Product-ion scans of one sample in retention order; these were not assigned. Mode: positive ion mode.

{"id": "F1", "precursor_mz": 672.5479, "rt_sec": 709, "ions": {"136.0767": 24, "182.0809": 37, "193.0775": 25, "210.0731": 28, "223.1154": 24, "228.0918": 36, "237.0747": 32, "239.0895": 34, "243.9625": 26, "263.1800": 24, "276.1185": 43, "285.1557": 26, "294.1365": 54, "335.2211": 31, "336.1515": 29, "340.2112": 30, "341.2005": 29, "361.0277": 32, "421.2553": 48, "428.2943": 43, "430.0891": 45, "431.0843": 26, "474.4488": 24, "480.3252": 26, "512.5110": 28, "529.3741": 30, "543.8813": 26, "610.4753": 51, "611.4722": 24, "618.2464": 24, "655.5082": 25, "656.5278": 33, "669.5323": 28, "669.5880": 27, "670.4454": 26, "672.5391": 100}}

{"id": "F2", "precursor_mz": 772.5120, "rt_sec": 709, "ions": {"146.1158": 10, "252.0585": 8, "260.1685": 13, "269.2242": 9, "272.2675": 9, "277.1053": 18, "278.2800": 9, "288.1580": 9, "295.1151": 22, "306.1640": 11, "307.1715": 8, "314.3085": 12, "332.1494": 14, "334.1647": 26, "381.3257": 15, "520.3666": 10, "550.5245": 11, "564.5302": 11, "568.5278": 12, "586.5432": 30, "587.5413": 13, "598.3958": 9, "600.5520": 16, "602.3663": 10, "633.3163": 13, "662.3806": 9, "712.4841": 14, "713.4688": 9, "714.4932": 19, "715.4929": 15, "717.4489": 14, "718.4557": 8, "758.5787": 9, "769.5552": 8, "770.5199": 9, "772.5044": 100}}

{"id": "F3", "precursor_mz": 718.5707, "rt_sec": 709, "ions": {"144.1075": 24, "229.1625": 21, "236.1495": 100, "237.1397": 24, "243.1287": 20, "250.2570": 27, "262.2505": 90, "263.2604": 50, "265.2654": 20, "284.2932": 23, "327.2613": 22, "387.2084": 20, "450.3164": 29, "468.3296": 67, "469.3340": 36, "482.4548": 21, "486.3766": 70, "487.3823": 25, "517.4849": 37, "534.4803": 35, "535.4983": 39, "538.5237": 30, "553.5024": 31, "556.5272": 33, "573.3959": 21, "616.2563": 33, "627.2214": 27, "651.8118": 21, "696.5432": 36, "697.5427": 23, "698.5381": 21, "699.5320": 29, "714.5961": 21, "715.5535": 26, "716.5040": 35, "716.5676": 57}}

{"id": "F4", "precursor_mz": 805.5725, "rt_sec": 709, "ions": {"88.8795": 8, "89.8703": 8, "146.1162": 7, "152.0560": 5, "227.1408": 7, "233.1075": 7, "247.0809": 6, "287.1978": 10, "351.1178": 8, "382.3310": 5, "433.3552": 8, "452.3143": 7, "479.1954": 7, "525.2559": 5, "529.2139": 7, "633.3568": 11, "690.4152": 5, "745.4799": 5, "748.4626": 6, "801.5024": 8, "801.6172": 8, "801.8292": 5, "802.5106": 8, "802.5690": 7, "802.6168": 10, "803.4170": 5, "803.4750": 6, "803.5414": 10, "805.5636": 100}}

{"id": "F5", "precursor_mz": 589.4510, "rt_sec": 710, "ions": {"127.0377": 3, "139.0764": 4, "149.0590": 4, "156.0742": 3, "167.0703": 5, "170.0893": 3, "178.0907": 3, "186.0846": 2, "193.0491": 4, "194.0578": 3, "195.0657": 4, "211.0578": 5, "213.0770": 12, "229.0705": 2, "262.2521": 11, "263.2617": 3, "313.2747": 5, "367.1451": 2, "399.2751": 6, "419.2430": 3, "421.2581": 2, "455.3383": 5, "463.3033": 3, "464.3073": 2, "479.2559": 4, "481.2773": 3, "511.3968": 2, "572.4239": 2, "572.5341": 8, "573.5386": 4, "574.4480": 3, "586.3677": 2, "586.4420": 2, "587.4128": 2, "587.4885": 2, "589.4437": 100}}

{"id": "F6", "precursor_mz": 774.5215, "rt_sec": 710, "ions": {"147.1176": 11, "249.1121": 13, "259.1055": 11, "260.1636": 11, "270.1476": 13, "277.1074": 27, "278.1177": 10, "288.1587": 15, "295.1169": 57, "296.1161": 16, "296.2954": 19, "306.1698": 11, "314.1318": 10, "314.3036": 13, "316.1501": 13, "318.1582": 10, "334.1655": 36, "335.1672": 13, "482.3108": 11, "519.2858": 14, "524.3579": 10, "545.4277": 13, "550.5134": 13, "568.5269": 14, "582.5466": 12, "586.5413": 35, "587.5510": 10, "601.5594": 11, "602.3644": 23, "662.3795": 14, "712.4734": 13, "713.4788": 12, "714.4924": 25, "715.4832": 23, "771.4981": 57, "772.4969": 100}}

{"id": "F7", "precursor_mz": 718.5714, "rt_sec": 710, "ions": {"109.0848": 6, "126.0513": 7, "146.1206": 10, "147.1289": 8, "160.0662": 6, "183.0993": 7, "236.1489": 27, "237.1465": 9, "262.2525": 11, "263.2551": 9, "289.9545": 6, "333.1736": 6, "366.2041": 6, "450.3228": 11, "468.3305": 21, "469.3377": 10, "486.3750": 19, "487.3863": 9, "488.3782": 6, "489.7271": 6, "495.2173": 6, "511.1927": 7, "535.4890": 9, "569.2676": 6, "570.4162": 6, "571.2537": 8, "572.2639": 6, "599.2563": 7, "607.3341": 7, "616.2607": 7, "656.2709": 6, "657.2955": 8, "697.5416": 7, "701.5645": 6, "716.5684": 15, "718.5635": 100}}

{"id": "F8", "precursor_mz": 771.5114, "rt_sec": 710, "ions": {"156.1021": 21, "207.1359": 19, "249.1084": 29, "260.1666": 25, "288.1585": 29, "295.1196": 31, "300.1617": 37, "302.1733": 21, "306.1679": 42, "307.1701": 18, "316.1548": 17, "329.1554": 21, "333.2098": 17, "334.1635": 100, "335.1757": 25, "374.1638": 26, "391.1995": 18, "408.2345": 42, "411.2056": 21, "517.2753": 17, "523.3370": 18, "550.5134": 18, "586.5406": 31, "600.3376": 31, "602.3608": 29, "603.3666": 34, "654.4636": 16, "662.3802": 23, "663.3948": 16, "712.4878": 35, "713.4683": 16, "713.5171": 28, "714.4934": 48, "715.4954": 21, "768.5604": 26, "769.6058": 24}}

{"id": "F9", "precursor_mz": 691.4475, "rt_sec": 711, "ions": {"159.0813": 4, "161.0972": 4, "177.0953": 4, "189.0927": 3, "205.0862": 27, "206.0881": 5, "223.0967": 15, "233.0818": 12, "234.1516": 5, "251.0915": 78, "252.0968": 12, "261.1046": 7, "269.1006": 9, "279.1591": 5, "294.2033": 4, "308.1605": 3, "325.1586": 9, "326.1635": 4, "407.1671": 7, "459.2741": 4, "467.1967": 3, "516.3430": 3, "519.2886": 20, "520.3036": 5, "571.4058": 4, "576.3528": 3, "577.3619": 4, "579.3202": 6, "631.4168": 15, "632.4323": 6, "633.4478": 5, "688.4736": 9, "689.4769": 11, "689.5168": 6, "689.5759": 3, "691.4384": 100}}

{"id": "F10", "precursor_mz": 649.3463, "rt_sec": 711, "ions": {"122.0994": 2, "203.1084": 3, "265.2688": 2, "294.1302": 2, "306.1324": 2, "318.2328": 3, "418.2577": 3, "435.2475": 3, "447.2194": 3, "462.2372": 3, "481.3311": 3, "489.2540": 4, "490.2630": 2, "517.2643": 7, "518.2737": 3, "535.2647": 6, "548.2745": 5, "551.7807": 2, "561.2882": 4, "562.2819": 5, "563.3002": 73, "564.3046": 40, "565.3064": 11, "575.4053": 3, "593.3974": 2, "646.5067": 4, "647.4389": 6, "647.5280": 3, "649.3389": 100}}

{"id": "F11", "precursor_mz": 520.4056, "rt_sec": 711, "ions": {"121.1021": 2, "131.0835": 4, "149.0943": 7, "150.1002": 6, "163.1110": 4, "164.1175": 3, "176.1020": 3, "177.0869": 2, "181.1223": 3, "188.1060": 3, "190.1227": 5, "191.1075": 11, "192.0992": 3, "208.1368": 3, "209.1225": 2, "219.1024": 5, "232.1321": 3, "236.1271": 4, "237.1136": 2, "241.0691": 3, "250.1428": 26, "251.1479": 12, "252.1467": 2, "254.1414": 3, "260.1244": 2, "271.1548": 3, "278.1389": 11, "279.1395": 2, "296.1485": 12, "397.2903": 8, "408.2680": 6, "488.3683": 3, "517.3153": 2, "517.3718": 4, "518.3726": 3, "520.3997": 100}}

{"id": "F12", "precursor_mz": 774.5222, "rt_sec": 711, "ions": {"249.1106": 5, "259.0985": 4, "260.1632": 6, "277.1072": 10, "288.1609": 9, "295.1184": 16, "296.1241": 5, "297.2951": 3, "306.1663": 6, "314.3050": 3, "333.1529": 3, "334.1658": 15, "337.1283": 5, "346.1731": 4, "352.1837": 3, "400.2453": 4, "542.3406": 6, "582.5481": 4, "586.5440": 6, "600.3509": 4, "601.3524": 4, "602.3726": 8, "603.3649": 5, "654.4694": 3, "655.5105": 3, "658.4368": 4, "662.3832": 4, "696.4975": 4, "712.4799": 5, "714.4946": 7, "715.4996": 4, "717.4576": 4, "771.4983": 20, "771.7728": 3, "772.4985": 34, "774.5134": 100}}

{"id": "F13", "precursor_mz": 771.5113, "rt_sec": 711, "ions": {"260.1670": 28, "270.1498": 13, "277.1041": 18, "288.1604": 29, "295.1168": 30, "304.1582": 16, "306.1708": 31, "308.1810": 13, "316.1508": 24, "332.1438": 17, "334.1622": 100, "335.2584": 15, "352.1771": 21, "353.1780": 13, "374.1603": 17, "389.1972": 19, "390.2238": 15, "400.2326": 16, "400.6922": 13, "405.2754": 15, "408.2401": 13, "519.2965": 20, "524.3166": 16, "580.3819": 27, "602.3654": 27, "603.3663": 19, "662.3893": 18, "712.4695": 43, "713.4718": 23, "714.4946": 54, "715.4928": 22, "767.5235": 16, "768.5429": 18, "769.5091": 23, "769.5542": 20, "769.5690": 19}}

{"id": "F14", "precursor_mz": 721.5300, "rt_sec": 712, "ions": {"111.1216": 7, "122.0950": 6, "155.0661": 6, "162.1160": 7, "173.0905": 6, "236.1510": 32, "237.1546": 12, "255.1020": 6, "265.1606": 6, "275.1861": 8, "366.2119": 6, "450.3182": 10, "468.3358": 20, "482.2346": 6, "486.3789": 22, "487.3850": 10, "511.2020": 6, "532.2850": 6, "541.1864": 5, "546.2856": 5, "553.2228": 5, "598.2305": 6, "607.3405": 7, "627.2764": 5, "632.2527": 6, "656.2690": 12, "701.5493": 5, "717.5518": 7, "718.3705": 7, "718.4813": 7, "718.5634": 50, "719.2595": 11, "719.4721": 46, "719.5588": 44, "719.9843": 9, "721.5203": 100}}

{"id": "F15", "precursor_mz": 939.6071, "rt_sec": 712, "ions": {"146.1227": 1, "185.1273": 1, "219.1741": 2, "267.1221": 1, "275.1273": 1, "291.1819": 1, "415.1696": 4, "416.1792": 5, "471.2387": 2, "472.2412": 3, "503.2461": 2, "527.2986": 2, "528.3041": 1, "529.3078": 2, "563.2239": 2, "564.2161": 1, "565.2371": 2, "582.2408": 2, "583.3502": 1, "584.3621": 1, "593.3996": 1, "659.2276": 2, "661.4061": 3, "662.4164": 2, "676.8617": 1, "693.3735": 1, "750.4346": 1, "751.4259": 1, "806.5024": 1, "930.7833": 1, "935.6440": 6, "936.5742": 2, "936.6559": 5, "937.5855": 1, "937.6386": 1, "939.5945": 100}}

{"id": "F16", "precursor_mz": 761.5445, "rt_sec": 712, "ions": {"135.0809": 9, "237.1023": 7, "290.1376": 10, "293.1666": 8, "296.2883": 5, "319.2021": 8, "320.1468": 12, "405.6839": 8, "456.3376": 6, "479.1639": 7, "511.3035": 6, "575.3941": 7, "586.4908": 6, "589.3860": 8, "606.4656": 7, "697.5185": 10, "698.5011": 14, "705.5255": 7, "743.5483": 5, "751.3279": 6, "752.4291": 6, "757.5388": 12, "757.5901": 9, "758.4773": 10, "758.5967": 7, "758.7035": 8, "759.4849": 6, "759.6069": 7, "761.5386": 100}}

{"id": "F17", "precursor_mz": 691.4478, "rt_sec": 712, "ions": {"127.0739": 2, "159.0810": 4, "177.0915": 4, "187.0764": 3, "189.0894": 2, "205.0866": 21, "206.0916": 2, "207.0989": 2, "223.0982": 6, "233.0822": 13, "234.0832": 3, "234.1524": 3, "251.0921": 69, "252.0957": 9, "269.1016": 10, "317.1717": 3, "325.1646": 9, "326.1693": 3, "347.1452": 3, "407.1689": 5, "463.2314": 3, "519.2919": 16, "520.2942": 3, "576.3492": 4, "579.3159": 8, "580.3239": 3, "631.4162": 12, "632.4222": 9, "633.4287": 3, "687.5470": 2, "688.4768": 11, "689.4806": 9, "691.4385": 100}}

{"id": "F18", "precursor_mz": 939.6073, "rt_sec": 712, "ions": {"219.1757": 1, "220.1740": 1, "267.1248": 1, "277.2222": 1, "323.1864": 1, "415.1742": 3, "416.1814": 2, "417.1820": 2, "459.2495": 1, "471.2361": 2, "472.2422": 2, "527.3013": 3, "528.3070": 3, "529.3094": 1, "530.3311": 1, "563.2170": 1, "564.2424": 1, "582.2468": 2, "583.2421": 1, "584.3774": 1, "621.2952": 2, "640.4239": 1, "661.4139": 3, "662.4100": 1, "667.3021": 1, "732.4232": 1, "749.4248": 1, "750.4229": 2, "789.4828": 1, "806.4945": 1, "885.5488": 1, "935.6452": 3, "936.5734": 1, "936.6403": 2, "937.6652": 1, "939.5967": 100}}

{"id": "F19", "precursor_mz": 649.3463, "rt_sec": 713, "ions": {"294.1323": 3, "462.2373": 4, "489.2701": 4, "510.2359": 3, "517.2578": 4, "534.2650": 4, "535.2679": 6, "535.3113": 3, "548.2845": 2, "561.2856": 7, "562.2885": 5, "563.3016": 78, "563.4628": 2, "564.3045": 27, "565.3081": 6, "579.2845": 2, "646.5431": 3, "647.4366": 6, "647.4741": 3, "647.4965": 4, "647.5055": 6, "649.3389": 100}}

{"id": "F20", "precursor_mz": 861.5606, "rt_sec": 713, "ions": {"149.0586": 14, "163.1124": 18, "219.1724": 18, "267.1190": 10, "321.1308": 7, "332.1866": 7, "360.1843": 8, "365.1999": 13, "415.1746": 100, "416.1798": 30, "471.2370": 67, "472.2407": 22, "473.2448": 10, "527.2993": 99, "528.3038": 40, "529.3058": 7, "563.2224": 22, "581.2389": 12, "582.2460": 13, "583.3630": 16, "619.2911": 15, "637.3036": 27, "638.3025": 12, "675.3537": 17, "693.3625": 44, "694.3670": 19, "731.4145": 14, "732.4198": 12, "749.4269": 52, "750.4293": 26, "800.5309": 7, "801.5201": 7, "858.5314": 11, "858.6538": 10, "859.5529": 9, "861.5505": 35}}

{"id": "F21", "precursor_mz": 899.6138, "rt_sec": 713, "ions": {"146.1155": 7, "219.1751": 100, "220.1772": 15, "221.1818": 3, "261.1883": 4, "287.1631": 4, "681.4340": 5, "682.4454": 5, "896.5607": 4, "899.6044": 59}}

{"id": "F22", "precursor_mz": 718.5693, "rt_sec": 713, "ions": {"144.1058": 3, "171.1059": 5, "206.0955": 4, "207.1046": 4, "233.1751": 5, "236.1493": 24, "237.1459": 6, "262.2574": 5, "263.2825": 4, "264.2838": 4, "283.2146": 4, "335.2224": 3, "384.1972": 5, "394.3204": 4, "403.3601": 4, "450.3117": 11, "451.3167": 5, "461.2368": 4, "468.3297": 22, "469.3327": 9, "486.3782": 32, "487.3878": 13, "507.5099": 5, "582.4685": 5, "607.3519": 5, "608.3487": 6, "646.5789": 4, "714.4022": 4, "714.5044": 5, "714.5509": 5, "715.5132": 7, "715.5888": 5, "716.3745": 5, "716.5198": 8, "716.5599": 5, "718.5615": 100}}

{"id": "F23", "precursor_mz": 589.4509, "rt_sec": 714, "ions": {"123.1256": 1, "151.0398": 1, "156.0772": 3, "165.0569": 2, "186.0916": 2, "193.0502": 2, "199.1023": 2, "211.0612": 6, "212.0663": 2, "243.1172": 2, "262.2531": 6, "263.2549": 2, "271.2466": 2, "289.2620": 1, "291.2430": 1, "294.1350": 3, "335.2177": 2, "392.2396": 3, "399.2726": 2, "419.2396": 3, "421.2479": 2, "463.3013": 2, "479.2623": 5, "515.3465": 3, "516.3490": 2, "546.3190": 2, "546.3895": 13, "547.3926": 5, "548.3966": 4, "549.4053": 1, "572.5391": 8, "575.5224": 2, "586.5150": 1, "587.4134": 2, "587.4857": 3, "589.4427": 100}}

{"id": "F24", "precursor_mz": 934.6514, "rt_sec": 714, "ions": {"149.0616": 10, "205.1242": 6, "219.1740": 18, "267.1170": 17, "415.1772": 84, "416.1759": 42, "471.2366": 75, "472.2420": 41, "473.2409": 8, "527.2981": 85, "528.3016": 23, "563.2230": 23, "564.2280": 7, "581.2371": 20, "582.2422": 13, "583.3583": 17, "584.3690": 8, "619.2867": 15, "620.2908": 9, "637.3007": 8, "639.4283": 13, "661.4152": 10, "675.3502": 23, "676.3527": 10, "693.3602": 17, "694.3644": 11, "731.4219": 19, "732.4069": 8, "749.4237": 36, "750.4303": 11, "805.4798": 18, "806.5014": 8, "861.5448": 7, "862.5493": 8, "931.6633": 7, "934.6400": 100}}

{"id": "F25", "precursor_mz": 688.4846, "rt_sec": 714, "ions": {"161.0996": 8, "177.0909": 5, "187.0747": 16, "189.0907": 10, "205.0849": 51, "206.0882": 8, "223.0958": 21, "233.0797": 35, "234.0873": 6, "251.0923": 100, "252.0963": 21, "269.1019": 32, "279.1620": 5, "290.1407": 5, "308.1482": 5, "317.1715": 6, "325.1655": 16, "326.1693": 10, "407.1711": 4, "437.2930": 5, "459.2627": 6, "460.2749": 6, "497.3145": 5, "519.2925": 21, "520.2978": 9, "571.3989": 8, "575.3506": 4, "576.3498": 10, "579.3118": 9, "580.3073": 5, "609.4392": 5, "628.4536": 6, "631.4139": 29, "632.4230": 10, "686.3746": 5, "686.4617": 23}}

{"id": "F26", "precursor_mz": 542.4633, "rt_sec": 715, "ions": {"155.0859": 33, "199.1508": 31, "201.0869": 34, "256.2646": 30, "271.1552": 49, "273.2173": 27, "311.2890": 58, "397.2930": 78, "419.2766": 100, "442.0554": 33, "521.4647": 39, "524.4532": 23, "525.4459": 35, "527.3215": 33, "539.3840": 47, "540.2606": 52, "540.4724": 44, "540.5360": 57}}

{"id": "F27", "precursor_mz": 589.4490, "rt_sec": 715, "ions": {"111.0384": 2, "121.0666": 2, "135.1158": 2, "139.0707": 2, "156.0762": 3, "165.0541": 6, "167.0710": 2, "186.0857": 2, "193.0486": 4, "199.0941": 2, "211.0590": 7, "212.0641": 2, "215.0856": 4, "250.2593": 2, "262.2552": 5, "263.2546": 2, "294.1324": 4, "311.2789": 2, "335.2202": 2, "337.1657": 4, "351.1539": 2, "367.1325": 3, "392.2405": 5, "393.2373": 2, "419.2419": 6, "463.3047": 3, "479.2606": 6, "481.2823": 2, "515.3472": 4, "532.3671": 2, "546.3896": 24, "547.3931": 13, "548.3910": 6, "549.4073": 2, "572.5433": 4, "589.4427": 100}}

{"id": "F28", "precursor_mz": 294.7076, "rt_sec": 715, "ions": {"132.0405": 4, "184.0953": 4, "189.1008": 5, "209.1207": 3, "223.1335": 4, "273.7001": 31, "273.9276": 5, "274.2039": 17, "274.6951": 4, "293.1717": 4, "294.7068": 100}}

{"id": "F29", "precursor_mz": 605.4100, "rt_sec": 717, "ions": {"109.0608": 2, "153.0950": 3, "173.1221": 3, "179.0725": 10, "197.0801": 5, "205.0883": 2, "207.0686": 3, "215.0751": 4, "216.1395": 3, "225.0742": 7, "226.0798": 2, "230.9274": 3, "233.0838": 4, "233.1294": 2, "251.0906": 4, "262.1642": 3, "269.1036": 5, "269.1332": 3, "321.1344": 6, "325.1696": 3, "334.2420": 5, "381.1404": 2, "401.6527": 3, "433.2421": 3, "450.4265": 3, "464.4268": 3, "493.2787": 7, "494.2764": 5, "565.2544": 3, "587.6197": 2, "588.4861": 4, "589.5034": 3, "603.4175": 4, "603.4579": 16, "603.5146": 8, "605.4020": 100}}

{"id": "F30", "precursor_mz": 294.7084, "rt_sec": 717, "ions": {"146.0540": 4, "167.0775": 3, "180.0919": 5, "258.1797": 10, "264.1676": 4, "273.1967": 4, "273.7002": 35, "274.1982": 14, "274.6951": 17, "275.2029": 8, "278.1120": 5, "278.1947": 5, "294.7051": 100}}

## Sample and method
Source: Cyanobacteria
Instrument: maXis
Preparation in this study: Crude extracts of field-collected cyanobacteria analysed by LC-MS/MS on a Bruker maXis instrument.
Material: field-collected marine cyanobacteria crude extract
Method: maXis LC-MS/MS
Dataset: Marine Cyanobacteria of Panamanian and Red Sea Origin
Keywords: cyanobacteria
MassIVE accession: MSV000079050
